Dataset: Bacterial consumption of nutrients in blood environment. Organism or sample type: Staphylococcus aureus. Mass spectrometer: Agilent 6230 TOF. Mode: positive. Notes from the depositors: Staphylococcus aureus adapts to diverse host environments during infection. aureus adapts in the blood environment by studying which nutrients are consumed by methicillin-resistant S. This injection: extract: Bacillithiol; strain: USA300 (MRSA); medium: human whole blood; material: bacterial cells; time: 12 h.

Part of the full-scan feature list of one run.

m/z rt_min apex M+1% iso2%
203.065 14.68 1.5e4 - -
182.112 14.68 1.4e4 - -
175.030 14.68 1.3e4 - -
252.023 14.68 1.0e4 - -
170.076 14.68 9.3e3 - -
315.029 14.68 8.0e3 - -
297.153 14.70 9.1e3 - -
295.154 14.72 2.7e4 - -
295.206 14.72 1.7e4 - -
266.157 14.72 1.4e4 - -
779.958 14.72 1.3e4 - -
756.293 14.72 1.2e4 - -
831.917 14.72 1.0e4 - -
263.169 14.72 9.8e3 - -
213.147 14.72 9.3e3 - -
297.147 14.72 9.2e3 - -
179.160 14.73 1.2e4 - -
270.112 14.75 1.2e4 - -
115.080 14.75 9.9e3 - -
158.081 14.75 8.6e3 - -
200.033 14.75 8.1e3 - -
238.118 14.77 8.0e3 - -
142.078 14.77 7.7e3 - -
264.220 14.78 1.8e4 - -
149.577 14.78 9.4e3 - -
112.553 14.80 1.2e4 - -
182.113 14.82 1.4e4 - -
159.003 14.82 9.1e3 - -
857.367 14.83 2.6e4 - -
277.146 14.83 9.0e3 - -
952.394 14.85 1.5e4 - -
196.090 14.85 1.2e4 - -
233.088 14.87 1.3e4 - -
281.149 14.87 1.1e4 - -
323.163 14.87 7.7e3 - -
213.103 14.88 1.2e4 - -
262.101 14.88 9.7e3 - -
779.693 14.90 2.9e4 - -
293.146 14.90 1.9e4 - -
831.717 14.90 9.4e3 - -
285.106 14.92 1.2e4 - -
150.124 14.92 1.1e4 - -
831.815 14.92 1.0e4 - -
236.098 14.92 1.0e4 - -
956.512 14.92 8.6e3 - -
964.165 14.92 8.1e3 - -
857.660 14.93 2.0e4 - -
215.119 14.93 2.0e4 - -
410.656 14.93 2.0e4 - -
574.313 14.93 2.0e4 - -
322.192 14.93 1.5e4 - -
957.172 14.93 1.1e4 - -
236.086 14.93 9.6e3 - -
717.883 14.95 2.5e4 64 -
478.764 14.95 2.3e4 139 -
574.911 14.95 1.5e4 - -
309.141 14.95 1.3e4 - -
262.096 14.95 9.7e3 - -
351.184 14.95 8.2e3 - -
575.112 14.95 8.1e3 - -
127.033 14.97 3.9e4 - -
574.512 14.97 2.9e4 - -
574.712 14.97 2.2e4 - -
311.150 14.97 2.1e4 - -
278.214 14.97 1.6e4 - -
717.638 14.97 1.5e4 130 -
410.514 14.98 1.5e4 - -
112.551 14.98 1.1e4 - -
718.628 14.98 9.0e3 - -
272.095 14.98 8.0e3 - -
216.077 14.98 8.0e3 - -
478.929 15.00 3.7e4 57 -
410.799 15.00 2.0e4 - -
287.094 15.00 1.5e4 - -
279.144 15.00 1.2e4 - -
783.236 15.00 1.0e4 - -
582.102 15.00 7.7e3 - -
714.884 15.02 1.5e4 - -
246.124 15.02 9.7e3 - -
956.503 15.02 8.3e3 157 -
957.507 15.02 8.1e3 - -
714.966 15.03 1.1e4 - -
104.060 15.03 7.9e3 - -
266.155 15.05 1.4e4 - -
357.276 15.07 8.7e3 - -
302.973 15.07 8.4e3 - -
170.075 15.08 1.0e4 - -
265.175 15.10 1.3e4 - -
248.092 15.10 1.1e4 - -
232.106 15.12 1.0e4 - -
857.756 15.13 1.5e4 - -
175.026 15.13 1.4e4 - -
153.075 15.13 9.2e3 - -
237.111 15.15 2.3e4 - -
410.982 15.15 1.1e4 - -
270.117 15.15 9.3e3 - -
756.293 15.15 9.3e3 - -
263.166 15.15 8.9e3 - -
779.593 15.17 3.1e4 - -
251.122 15.17 2.1e4 - -
278.211 15.17 1.6e4 - -
327.129 15.17 1.1e4 - -
251.177 15.17 8.8e3 - -
831.722 15.17 8.7e3 - -
178.125 15.18 3.2e4 - -
159.003 15.18 9.4e3 - -
857.463 15.20 2.6e4 - -
313.159 15.20 7.8e3 - -
714.885 15.22 1.6e4 - -
182.096 15.22 1.4e4 - -
779.693 15.23 2.6e4 - -
222.116 15.23 1.0e4 - -
783.142 15.23 7.8e3 - -
223.099 15.25 1.5e4 - -
952.733 15.25 1.2e4 - -
323.171 15.25 8.1e3 - -
223.093 15.27 1.5e4 - -
857.853 15.27 9.4e3 - -
783.055 15.27 7.9e3 - -
233.084 15.28 1.2e4 - -
172.088 15.28 8.5e3 - -
291.120 15.28 7.8e3 - -
350.327 15.30 1.0e4 - -
295.160 15.32 2.9e4 - -
265.112 15.35 2.2e4 - -
192.061 15.35 1.1e4 - -
779.971 15.35 1.0e4 - -
113.048 15.35 8.8e3 - -
351.184 15.35 8.6e3 - -
383.153 15.37 2.3e4 29 -
235.123 15.37 1.6e4 - -
279.145 15.37 1.2e4 - -
249.185 15.37 1.2e4 - -
271.112 15.38 1.9e4 - -
263.092 15.38 1.5e4 - -
281.150 15.38 1.3e4 - -
297.146 15.38 8.8e3 - -
293.145 15.40 1.9e4 - -
235.119 15.40 1.4e4 - -
307.113 15.40 1.3e4 - -
213.104 15.40 1.1e4 - -
714.974 15.40 1.0e4 - -
295.206 15.42 1.7e4 - -
270.112 15.42 1.1e4 - -
322.192 15.43 1.5e4 - -
327.131 15.43 1.2e4 - -
309.142 15.43 1.2e4 - -
765.399 15.45 9.3e3 - -
756.405 15.47 1.1e4 - -
269.113 15.48 3.9e4 - -
263.096 15.48 1.3e4 - -
266.153 15.48 1.2e4 - -
251.176 15.48 8.8e3 - -
168.095 15.50 1.3e4 - -
216.079 15.50 8.6e3 - -
112.555 15.52 1.3e4 - -
271.106 15.53 1.6e4 - -
249.106 15.53 1.4e4 - -
238.116 15.53 9.7e3 - -
307.110 15.55 1.3e4 - -
272.092 15.55 8.9e3 - -
205.059 15.57 1.4e4 - -
233.084 15.57 1.3e4 - -
248.092 15.58 1.2e4 - -
142.078 15.58 7.8e3 - -
173.032 15.60 3.7e4 - -
198.115 15.60 1.4e4 - -
210.103 15.62 2.0e4 - -
182.095 15.62 1.7e4 - -
192.062 15.63 1.4e4 - -
235.135 15.63 1.2e4 - -
215.112 15.65 1.7e4 - -
172.031 15.70 1.5e4 - -
315.031 15.70 1.2e4 - -
185.600 15.70 8.8e3 - -
345.014 15.70 7.9e3 - -
143.065 15.72 4.8e4 - -
76.034 15.72 2.1e4 - -
175.030 15.72 1.5e4 - -
313.995 15.72 1.4e4 - -
232.107 15.72 1.3e4 - -
246.121 15.72 1.3e4 - -
216.074 15.72 1.2e4 - -
272.968 15.72 1.0e4 - -
172.086 15.72 9.3e3 - -
150.572 15.72 8.1e3 - -
165.006 15.72 7.9e3 - -
199.023 15.73 3.3e4 - -
193.084 15.73 2.2e4 - -
112.553 15.73 1.6e4 - -
200.031 15.73 1.3e4 - -
132.073 15.75 2.7e4 - -
92.067 15.75 1.6e4 - -
302.971 15.75 1.4e4 - -
232.103 15.75 1.2e4 - -
176.042 15.75 1.2e4 - -
249.093 15.75 1.2e4 - -
310.058 15.75 1.1e4 - -
288.112 15.75 9.8e3 - -
104.061 15.75 9.0e3 - -
